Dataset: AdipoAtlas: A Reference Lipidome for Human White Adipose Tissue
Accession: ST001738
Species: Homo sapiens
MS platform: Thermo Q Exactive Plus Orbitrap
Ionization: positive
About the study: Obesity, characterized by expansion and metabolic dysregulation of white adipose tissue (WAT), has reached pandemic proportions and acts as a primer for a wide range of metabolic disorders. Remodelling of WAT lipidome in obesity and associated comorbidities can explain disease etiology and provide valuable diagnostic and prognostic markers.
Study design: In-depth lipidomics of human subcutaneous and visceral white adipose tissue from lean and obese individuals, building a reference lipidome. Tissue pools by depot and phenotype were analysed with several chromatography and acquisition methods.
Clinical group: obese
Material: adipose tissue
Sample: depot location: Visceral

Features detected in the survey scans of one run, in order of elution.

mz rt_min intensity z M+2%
256.275 3.95 8.2e5 1 -
298.347 3.95 8.0e5 - -
449.222 3.95 7.6e5 - -
631.414 3.95 5.6e5 2 -
175.985 4.01 2.8e6 - -
161.082 4.02 1.4e6 - -
179.093 4.02 1.1e6 - -
175.098 4.03 9.0e5 - -
348.722 4.03 6.3e5 2 -
796.585 4.03 6.2e5 - -
272.258 4.03 6.1e5 1 -
756.592 4.03 5.3e5 1 -
496.348 4.03 4.7e5 1 -
631.414 4.03 4.6e5 - -
390.733 4.03 4.6e5 - -
399.246 4.04 3.4e6 1 -
357.236 4.04 2.6e6 2 -
714.543 4.04 2.0e6 1 -
754.575 4.04 1.9e6 - -
732.581 4.04 7.5e5 - -
228.243 4.04 5.8e5 - -
158.027 4.09 3.5e6 - -
209.201 4.09 1.2e6 1 -
186.995 4.09 1.1e6 - -
239.212 4.09 7.6e5 1 -
346.253 4.09 5.4e5 1 -
770.570 4.10 1.7e6 1 -
698.512 4.10 1.5e6 1 -
190.109 4.10 1.3e6 1 -
716.559 4.10 1.0e6 - -
340.394 4.10 8.7e5 1 -
772.586 4.10 5.5e5 - -
158.013 4.11 3.2e6 - -
165.114 4.11 2.5e6 - -
306.279 4.13 1.7e6 1 -
653.427 4.13 9.9e5 - -
748.576 4.13 9.9e5 - -
235.012 4.13 5.0e5 - -
151.098 4.17 3.3e6 - -
312.362 4.17 2.4e6 1 -
165.114 4.17 2.3e6 - -
212.074 4.18 2.3e6 - -
676.529 4.20 6.1e5 1 -
336.290 4.21 2.9e6 1 -
711.566 4.21 1.3e6 1 10
369.384 4.21 8.0e5 - -
164.921 4.21 5.6e5 - -
202.975 4.21 5.1e5 - -
714.507 4.21 5.0e5 1 -
268.998 4.21 5.0e5 - -
180.894 4.21 4.9e5 - -
304.300 4.21 3.4e6 1 -
175.985 4.23 3.0e6 1 43
231.116 4.23 2.0e6 - -
151.098 4.27 3.5e6 - -
153.114 4.27 3.4e6 1 -
165.114 4.27 2.5e6 - -
192.124 4.27 1.7e6 - -
178.109 4.27 1.5e6 - -
167.093 4.27 1.2e6 - -
204.124 4.27 9.0e5 1 -
194.140 4.27 8.9e5 - -
179.129 4.27 7.6e5 - -
169.108 4.27 7.3e5 - -
152.118 4.27 7.2e5 - -
180.124 4.27 7.0e5 - -
155.129 4.27 6.9e5 - -
231.135 4.27 5.4e5 - -
219.135 4.27 5.2e5 - -
233.151 4.27 4.9e5 - -
690.507 4.27 1.9e6 1 -
282.155 4.27 8.3e5 - -
675.941 4.27 7.3e5 - -
704.560 4.27 5.9e5 - -
203.996 4.27 5.1e5 - -
158.092 4.29 1.2e6 - -
189.113 4.29 6.9e5 1 -
216.124 4.29 5.2e5 - -
212.074 4.31 3.1e6 - -
223.064 4.31 8.3e5 - -
272.201 4.35 3.2e6 1 -
302.196 4.35 5.7e5 - -
704.561 4.35 5.2e5 1 -
692.523 4.35 4.9e5 - -
746.570 4.36 3.2e6 - -
700.528 4.36 2.7e6 - -
728.559 4.36 1.8e6 1 -
730.575 4.36 1.3e6 - -
750.543 4.36 8.2e5 1 -
471.266 4.36 5.5e5 - -
493.248 4.37 1.6e6 1 -
724.527 4.37 1.5e6 1 -
298.347 4.37 1.4e6 1 -
186.995 4.37 1.3e6 - -
675.440 4.37 1.2e6 2 -
752.559 4.37 1.1e6 1 -
222.055 4.37 1.1e6 - -
740.464 4.37 1.1e6 1 -
768.553 4.37 1.0e6 1 -
268.998 4.37 9.0e5 - -
745.419 4.37 8.6e5 1 -
653.427 4.37 8.6e5 2 -
164.921 4.37 7.6e5 - -
202.975 4.37 7.5e5 - -
342.373 4.37 6.8e5 1 -
411.234 4.37 6.6e5 1 -
229.191 4.37 6.6e5 - -
824.485 4.37 6.6e5 1 -
829.440 4.37 6.6e5 1 -
222.005 4.37 6.1e5 - -
761.393 4.37 5.9e5 1 -
253.264 4.37 5.8e5 - -
740.521 4.37 5.5e5 1 -
180.894 4.37 5.0e5 - -
326.217 4.37 4.6e5 - -
165.077 4.38 1.5e6 - -
161.082 4.39 1.9e6 - -
179.093 4.39 1.7e6 - -
175.098 4.39 1.2e6 - -
152.082 4.39 1.0e6 - -
188.093 4.39 6.2e5 - -
181.108 4.40 7.1e5 - -
325.228 4.41 2.0e6 1 -
161.968 4.44 7.3e5 - -
219.174 4.44 7.2e5 1 -
158.978 4.44 5.7e5 - -
400.379 4.45 2.9e6 1 -
201.072 4.45 1.5e6 - -
217.050 4.45 1.1e6 - -
405.213 4.45 9.3e5 - -
193.986 4.45 6.9e5 - -
370.736 4.45 5.5e5 2 -
176.023 4.46 1.6e6 - -
158.973 4.47 2.5e6 - -
421.761 4.47 1.8e6 - -
245.201 4.47 5.4e5 - -
176.983 4.48 7.1e5 - -
211.012 4.53 2.6e6 - -
231.116 4.53 1.8e6 - -
236.072 4.53 5.7e5 - -
201.997 4.53 5.6e5 - -
206.104 4.53 4.6e5 - -
377.233 4.53 4.6e5 - -
186.995 4.53 2.1e6 - -
204.196 4.53 1.8e6 - -
268.998 4.53 1.0e6 - -
222.055 4.53 9.7e5 - -
540.375 4.53 9.3e5 1 -
164.921 4.53 7.9e5 - -
167.049 4.53 7.4e5 - -
222.005 4.53 7.0e5 - -
545.330 4.53 6.9e5 1 -
312.326 4.53 6.6e5 1 -
203.996 4.53 6.4e5 - -
217.120 4.53 6.3e5 - -
166.052 4.53 6.3e5 - -
170.129 4.53 5.6e5 - -
320.958 4.53 5.4e5 - -
184.145 4.53 5.4e5 - -
235.012 4.53 5.2e5 - -
218.949 4.53 4.7e5 - -
202.975 4.54 7.2e5 - -
156.077 4.56 9.1e5 - -
151.098 4.57 2.5e6 - -
175.098 4.57 1.0e6 - -
167.093 4.58 1.0e6 1 -
175.098 4.60 9.8e5 1 -
202.180 4.61 3.4e6 1 -
430.389 4.61 3.1e6 1 -
414.300 4.61 2.8e6 - -
697.453 4.61 1.5e6 - -
222.055 4.61 1.1e6 - -
711.468 4.61 5.4e5 - -
282.014 4.61 4.9e5 - -
217.050 4.65 9.9e5 - -
162.969 4.65 5.4e5 - -
183.062 4.66 3.4e6 1 13
151.098 4.66 3.2e6 - -
450.321 4.66 2.6e6 1 -
202.994 4.66 1.7e6 - -
401.262 4.66 9.6e5 2 -
285.290 4.66 9.5e5 1 -
697.955 4.66 9.4e5 - -
207.186 4.66 8.0e5 - -
443.273 4.66 7.7e5 - -
297.991 4.66 7.4e5 - -
415.304 4.66 7.0e5 - -
472.304 4.66 6.7e5 - -
320.958 4.66 5.4e5 - -
315.964 4.66 4.9e5 - -
402.358 4.67 2.3e6 1 -
222.055 4.67 1.4e6 - -
298.347 4.67 8.0e5 - -
222.005 4.67 7.9e5 - -
386.399 4.67 7.3e5 - -
177.077 4.69 5.4e5 - -
161.082 4.70 1.8e6 - -
165.077 4.70 1.3e6 - -
179.093 4.70 1.3e6 - -
175.098 4.70 1.0e6 - -
